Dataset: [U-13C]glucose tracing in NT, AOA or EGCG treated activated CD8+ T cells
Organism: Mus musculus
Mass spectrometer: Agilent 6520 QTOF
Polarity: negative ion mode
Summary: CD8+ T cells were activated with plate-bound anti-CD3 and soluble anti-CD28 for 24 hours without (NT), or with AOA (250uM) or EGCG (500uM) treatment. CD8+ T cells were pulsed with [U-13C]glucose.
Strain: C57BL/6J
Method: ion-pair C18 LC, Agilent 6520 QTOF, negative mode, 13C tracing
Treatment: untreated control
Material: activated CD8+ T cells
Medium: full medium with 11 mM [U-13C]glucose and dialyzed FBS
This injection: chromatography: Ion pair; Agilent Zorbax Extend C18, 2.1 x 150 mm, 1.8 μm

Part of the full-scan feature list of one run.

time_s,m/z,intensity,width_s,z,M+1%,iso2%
442,197.039,3.8e3,6,-,-,-
442,223.049,1.4e3,3,-,-,-
442,135.039,2.8e3,4,-,-,-
442,134.865,2.1e3,27,-,-,-
442,133.031,1.9e3,2,-,-,-
442,146.046,1.9e3,4,-,-,-
442,283.052,1.7e3,4,-,-,-
443,443.037,1.6e3,5,-,-,-
444,176.935,4.4e3,20,-,-,-
444,352.057,1.8e3,9,-,-,-
444,421.055,1.4e3,5,-,-,-
444,281.032,4.1e3,5,-,-,-
444,219.978,1.4e3,6,-,-,-
445,357.947,2.4e3,8,-,-,-
445,220.029,1.2e3,4,-,-,-
445,207.999,3.8e3,8,-,-,-
445,303.012,1.4e3,6,-,-,-
445,354.062,2.2e3,8,1,31,-
445,421.050,1.3e3,4,-,-,-
445,141.013,1.6e3,8,-,-,-
446,400.992,1.6e3,5,-,-,-
446,379.930,1.4e3,10,-,-,-
447,288.084,2.2e3,3,-,-,-
447,386.059,1.4e3,4,-,-,-
447,210.963,1.3e3,17,-,-,-
448,494.166,2.2e3,9,-,-,-
448,391.123,1.3e3,3,-,-,-
449,314.905,1.5e3,26,-,-,-
449,306.072,2.1e3,10,-,-,-
449,69.069,1.4e3,4,-,-,-
449,216.927,3.9e3,28,-,-,-
450,308.076,3.5e3,9,-,-,-
450,335.133,1.4e3,6,-,-,-
452,353.149,2.5e3,4,-,-,-
452,450.120,1.3e3,6,-,-,-
452,399.154,3.2e3,3,-,-,-
452,391.122,1.9e3,5,-,-,-
452,180.974,1.2e3,13,-,-,-
456,307.113,2.1e3,2,-,-,-
456,353.076,1.3e3,5,-,-,-
456,346.054,1.6e3,9,-,-,-
456,351.072,4.1e3,7,-,-,-
457,116.928,3.2e3,52,-,-,-
457,352.073,2.3e3,5,-,-,-
457,346.058,1.8e3,5,-,-,-
458,154.928,1.8e3,23,-,-,-
458,198.917,1.6e3,26,-,-,-
458,308.078,1.5e3,6,-,-,-
458,174.948,1.3e3,15,-,-,-
458,102.955,1.2e3,22,-,-,-
458,226.981,1.2e3,10,-,-,-
458,248.970,2.8e3,19,-,-,-
459,343.090,1.2e3,4,-,-,-
461,560.139,1.3e3,2,-,-,-
461,352.069,1.7e3,4,-,-,-
462,69.069,1.4e3,10,-,-,-
462,241.010,1.3e3,4,-,-,-
462,174.948,1.2e3,6,-,-,-
463,232.943,1.3e3,14,-,-,-
464,170.833,1.4e3,4,-,-,-
465,382.121,1.9e3,2,-,-,-
466,391.039,2.8e3,6,-,-,-
466,543.169,1.4e3,4,-,-,-
466,557.303,4.4e3,3,1,27,37
466,489.155,2.6e3,4,1,24,-
466,967.003,1.6e3,6,1,24,-
466,314.123,1.4e3,5,-,-,-
467,231.062,3.3e3,5,1,17,-
467,565.289,2.5e3,3,-,-,-
467,154.973,1.6e3,6,-,-,-
467,437.184,2.1e3,4,-,-,-
467,334.125,2.7e3,2,-,-,-
467,309.079,2.2e3,6,-,-,-
467,467.172,1.8e3,3,-,-,-
467,522.329,1.5e3,3,-,-,-
468,342.151,1.5e3,2,-,-,-
468,233.059,1.3e3,6,-,-,-
468,503.150,1.3e3,4,-,-,-
469,361.044,1.3e3,3,-,-,-
471,176.937,1.5e3,2,-,-,-
471,350.155,1.4e3,3,-,-,-
471,252.038,3.5e3,3,-,-,-
471,222.049,3.5e3,3,-,-,-
471,274.020,3.2e3,3,-,-,-
471,296.056,3.1e3,10,-,-,-
472,331.111,1.6e3,2,-,-,-
472,225.098,1.6e3,4,-,-,-
473,213.086,4.0e3,3,-,-,-
473,385.008,1.3e3,2,-,-,-
474,333.036,1.2e3,4,-,-,-
474,119.035,1.8e3,34,-,-,-
475,216.927,2.4e3,16,-,-,-
475,176.936,1.7e3,13,-,-,-
476,154.927,1.2e3,15,-,-,-
476,289.115,2.1e3,2,1,28,-
477,131.082,1.6e3,2,-,-,-
479,114.990,1.2e3,16,-,-,-
480,184.001,1.2e3,11,-,-,-
480,69.070,1.5e3,2,-,-,-
480,174.950,1.3e3,12,-,-,-
481,134.865,1.9e3,12,-,-,-
482,327.065,2.5e3,13,-,-,-
483,69.069,1.3e3,1,-,-,-
485,196.036,4.5e3,5,-,-,-
485,657.110,2.0e3,2,1,54,-
486,640.157,3.0e3,4,1,51,30
486,667.071,1.6e3,4,1,59,-
486,665.067,1.5e3,3,-,-,-
486,639.146,4.0e3,4,-,-,-
486,645.187,3.0e3,5,1,39,34
486,643.179,1.7e3,5,1,67,-
487,192.023,2.3e3,6,-,-,-
487,197.039,1.8e3,6,-,-,-
487,659.119,1.3e3,5,-,-,-
487,657.113,1.8e3,5,-,-,-
487,655.106,1.5e3,5,-,-,-
488,484.107,2.3e3,3,1,48,-
488,482.101,3.1e3,2,1,24,-
489,447.062,3.2e3,3,1,26,-
489,449.067,2.3e3,3,1,31,-
490,239.015,2.0e3,3,-,-,-
491,248.969,2.3e3,2,-,-,-
491,194.946,1.7e3,17,-,-,-
492,216.927,1.5e3,9,-,-,-
492,176.936,1.2e3,15,-,-,-
494,347.103,3.3e3,3,-,-,-
494,348.106,2.2e3,3,-,-,-
494,337.076,1.7e3,2,-,-,-
496,114.991,1.4e3,9,-,-,-
497,195.033,1.5e3,8,-,-,-
497,164.956,4.1e3,19,-,-,-
497,446.055,1.3e3,5,-,-,-
498,452.076,3.2e3,6,1,45,20
499,216.926,1.3e3,7,-,-,-
500,174.950,1.3e3,18,-,-,-
501,69.069,1.2e3,3,-,-,-
501,146.938,2.1e3,17,-,-,-
502,132.867,1.8e3,13,-,-,-
504,196.894,1.4e3,18,-,-,-
504,102.953,1.3e3,18,-,-,-
504,160.841,1.4e3,10,-,-,-
505,545.069,3.5e3,5,-,-,-
505,792.092,1.3e3,4,-,-,-
505,162.838,1.3e3,10,-,-,-
506,549.083,2.6e3,5,-,-,-
506,672.135,2.1e3,5,-,-,-
506,194.944,1.3e3,1,-,-,-
506,770.111,2.8e3,4,1,54,28
506,673.137,1.5e3,4,1,58,23
506,547.076,1.4e3,4,-,-,-
508,148.930,3.7e3,2,-,-,-
508,198.895,2.8e3,2,-,-,-
508,104.929,2.5e3,2,-,-,-
508,260.915,1.8e3,3,-,-,-
508,154.904,1.4e3,1,-,-,-
508,138.895,1.4e3,1,-,-,-
508,490.780,1.4e3,1,-,-,-
508,338.858,3.1e3,2,1,14,-
508,338.860,2.7e3,2,-,-,-
508,336.859,1.5e3,1,-,-,-
509,180.899,2.7e3,3,-,-,-
509,136.908,2.5e3,2,-,-,-
509,456.834,1.4e3,2,-,-,-
509,452.841,1.3e3,2,1,34,-
509,308.903,3.9e3,2,1,32,-
509,296.877,1.9e3,2,-,-,-
509,454.835,1.5e3,2,-,-,-
509,258.916,1.4e3,3,-,-,-
509,248.887,1.3e3,4,-,-,-
509,420.888,3.2e3,3,1,36,68
510,534.867,1.5e3,3,1,40,69
510,294.879,2.2e3,4,1,27,-
510,418.889,2.4e3,3,1,43,-
510,341.946,1.9e3,2,-,-,-
510,115.990,1.4e3,10,-,-,-
510,70.999,1.2e3,9,-,-,-
511,278.926,2.8e3,2,-,-,-
511,276.955,1.7e3,8,-,-,-
511,246.962,1.4e3,4,-,-,-
511,454.926,2.0e3,9,-,-,-
511,264.928,2.9e3,7,-,-,-
511,342.946,2.1e3,9,-,-,-
511,501.921,2.1e3,6,-,-,-
511,323.942,1.2e3,10,-,-,-
511,500.918,3.1e3,6,-,-,-
511,502.918,2.5e3,6,1,41,-
512,387.940,4.3e3,7,-,-,-
512,322.942,3.1e3,10,-,-,-
512,390.928,1.9e3,9,-,-,-
512,116.986,1.4e3,11,-,-,-
512,280.924,1.2e3,11,-,-,-
512,392.912,1.5e3,2,-,-,-
512,346.908,1.4e3,10,-,-,-
512,210.950,4.0e3,14,-,-,-
512,278.925,3.3e3,11,-,-,-
512,956.976,1.5e3,14,-,-,-
512,408.933,1.5e3,9,-,-,-
512,208.961,1.8e3,10,-,-,-
512,694.104,1.3e3,11,1,53,-
513,957.970,2.4e3,13,1,29,-
513,392.908,1.8e3,10,-,-,-
513,324.942,1.4e3,4,-,-,-
513,263.930,1.6e3,6,-,-,-
514,294.952,1.2e3,14,-,-,-
514,148.949,3.4e3,11,-,-,-
514,324.939,1.2e3,6,-,-,-
516,150.947,1.5e3,7,-,-,-
516,967.004,1.2e3,32,-,-,-
517,164.945,2.2e3,10,-,-,-
518,164.947,2.3e3,4,-,-,-
519,160.842,3.6e3,12,-,-,-
519,126.881,2.4e3,15,-,-,-
520,172.867,1.9e3,16,-,-,-
520,238.858,1.5e3,13,-,-,-
520,162.838,3.4e3,11,-,-,-
520,170.870,3.0e3,16,-,-,-
521,128.878,1.6e3,12,-,-,-
521,248.886,1.2e3,8,-,-,-
522,164.836,1.3e3,10,-,-,-
523,102.949,2.9e3,16,-,-,-
523,180.899,2.1e3,15,-,-,-
524,258.916,1.5e3,8,-,-,-
525,336.859,1.6e3,12,-,-,-
525,226.973,1.3e3,6,-,-,-
526,240.909,2.8e3,13,-,-,-
526,69.069,1.2e3,5,-,-,-
527,170.832,1.4e3,6,-,-,-
527,134.866,1.7e3,21,-,-,-
528,196.893,3.4e3,13,-,-,-
528,174.954,1.3e3,3,-,-,-
529,621.124,1.6e3,10,-,-,-
529,963.413,3.3e3,4,-,-,-
529,962.407,1.4e3,4,-,-,-
530,258.915,1.5e3,7,-,-,-
530,617.111,1.7e3,10,-,-,-
531,619.117,3.6e3,11,1,45,-
531,618.113,1.4e3,10,-,-,-
531,553.976,1.3e3,15,-,-,-
531,145.941,2.4e3,3,-,-,-
532,189.931,3.1e3,3,-,-,-
532,552.973,2.7e3,92,-,-,-
533,132.867,1.5e3,24,-,-,-
535,450.843,2.3e3,8,-,-,-
535,372.901,3.3e3,7,-,-,-
535,242.943,4.1e3,15,-,-,-
535,310.878,3.1e3,3,-,-,-
535,130.966,2.9e3,10,-,-,-
535,564.831,1.6e3,4,-,-,-
535,326.854,1.2e3,3,-,-,-
536,208.917,2.4e3,12,-,-,-
536,502.857,1.9e3,7,-,-,-
536,172.867,1.5e3,13,-,-,-
536,176.959,1.3e3,8,-,-,-
536,248.898,1.7e3,7,-,-,-
536,126.881,1.7e3,15,-,-,-
536,388.873,1.2e3,17,-,-,-
536,256.951,1.2e3,4,-,-,-
537,226.926,3.1e3,12,-,-,-
537,294.889,1.5e3,7,-,-,-
537,164.930,3.0e3,3,-,-,-
537,175.959,1.8e3,10,-,-,-
538,310.878,2.1e3,3,-,-,-
538,310.925,1.2e3,4,-,-,-
540,310.875,2.0e3,4,-,-,-
540,1131.486,1.5e3,3,-,-,-
541,180.907,1.5e3,1,-,-,-
542,230.954,2.5e3,3,-,-,-
542,180.902,1.7e3,5,-,-,-
543,282.935,1.4e3,12,-,-,-
544,180.905,1.2e3,9,-,-,-
544,310.872,1.3e3,4,-,-,-
545,164.940,1.8e3,3,-,-,-
546,576.083,3.0e3,23,-,-,-
547,226.925,1.5e3,17,-,-,-
549,164.943,1.6e3,10,-,-,-
549,577.086,1.4e3,21,-,-,-
550,226.922,1.3e3,2,-,-,-
550,282.936,1.4e3,11,-,-,-
551,578.090,1.4e3,18,-,-,-
551,186.937,1.3e3,10,-,-,-
556,186.937,1.3e3,16,-,-,-
557,256.953,1.4e3,16,-,-,-
558,196.892,1.4e3,7,-,-,-
558,563.919,1.3e3,8,-,-,-
558,967.004,1.4e3,66,-,-,-
560,238.858,1.2e3,4,-,-,-
562,553.976,1.3e3,30,-,-,-
562,626.263,2.0e3,3,1,31,-
562,204.961,1.7e3,27,-,-,-
562,164.949,1.6e3,1,-,-,-
564,256.952,1.4e3,12,-,-,-
564,196.894,1.4e3,8,-,-,-
566,240.910,1.8e3,50,-,-,-
567,204.957,1.5e3,2,-,-,-
567,69.069,1.2e3,15,-,-,-
569,196.893,1.2e3,8,-,-,-
573,186.936,1.4e3,11,-,-,-
573,119.036,1.2e3,13,-,-,-
574,256.954,1.3e3,3,-,-,-
576,164.944,1.4e3,4,-,-,-
576,564.920,1.3e3,67,-,-,-
578,304.915,1.3e3,5,-,-,-
580,164.947,1.6e3,4,-,-,-
581,304.913,1.3e3,4,-,-,-
582,196.894,1.3e3,8,-,-,-
582,553.976,1.2e3,38,-,-,-
582,114.990,1.5e3,10,-,-,-
585,240.912,1.7e3,3,-,-,-
586,164.946,1.4e3,5,-,-,-
588,186.937,1.4e3,9,-,-,-
590,967.003,1.4e3,33,1,21,-
592,164.944,1.5e3,5,-,-,-
592,186.937,1.4e3,9,-,-,-
592,204.958,1.3e3,4,-,-,-
593,304.913,1.4e3,12,-,-,-
595,164.949,1.4e3,2,-,-,-
600,304.914,1.4e3,20,-,-,-
601,164.948,1.3e3,6,-,-,-
601,204.958,1.5e3,2,-,-,-
602,240.911,1.9e3,22,-,-,-
606,164.944,1.2e3,7,-,-,-
607,242.945,1.8e3,1,-,-,-
607,164.949,1.3e3,4,-,-,-
611,240.911,1.4e3,4,-,-,-
611,180.903,1.2e3,14,-,-,-
612,164.945,1.6e3,5,-,-,-
612,186.936,1.3e3,23,-,-,-
615,130.966,1.2e3,11,-,-,-
615,164.946,1.2e3,2,-,-,-
616,204.960,1.9e3,59,-,-,-
617,240.911,1.6e3,7,-,-,-
624,240.911,1.3e3,6,-,-,-
627,210.950,1.4e3,11,-,-,-
628,967.002,1.7e3,14,-,-,-
628,246.965,2.4e3,10,-,-,-
628,222.970,1.7e3,13,-,-,-
628,342.946,1.3e3,7,-,-,-
629,136.983,2.1e3,5,-,-,-
629,184.949,1.7e3,9,-,-,-
629,196.985,1.2e3,4,-,-,-
629,324.941,2.8e3,8,-,-,-
629,298.942,2.9e3,9,-,-,-
629,181.977,2.4e3,9,-,-,-
629,228.962,1.3e3,11,-,-,-
630,316.947,1.5e3,8,-,-,-
631,966.997,1.4e3,3,-,-,-
632,204.959,1.5e3,6,-,-,-
635,240.911,1.8e3,12,-,-,-
635,320.886,1.3e3,6,-,-,-
637,164.944,1.3e3,3,-,-,-
638,238.860,1.5e3,20,-,-,-
640,957.968,1.2e3,19,-,-,-
641,164.947,1.6e3,4,-,-,-
641,170.870,1.5e3,18,-,-,-
642,242.943,2.1e3,21,-,-,-
642,248.895,1.3e3,10,-,-,-
645,240.912,1.7e3,2,-,-,-
646,563.916,3.2e3,17,-,-,-
646,246.966,1.2e3,5,-,-,-
647,280.939,1.2e3,5,-,-,-
647,304.913,1.7e3,17,-,-,-
648,240.909,1.8e3,3,-,-,-
648,164.944,1.5e3,3,-,-,-
648,228.960,1.2e3,15,-,-,-
648,226.925,1.4e3,6,-,-,-
649,180.903,1.4e3,17,-,-,-
653,235.926,1.5e3,9,-,-,-
653,240.913,1.7e3,3,-,-,-
656,186.935,1.4e3,16,-,-,-
658,186.933,1.7e3,1,-,-,-
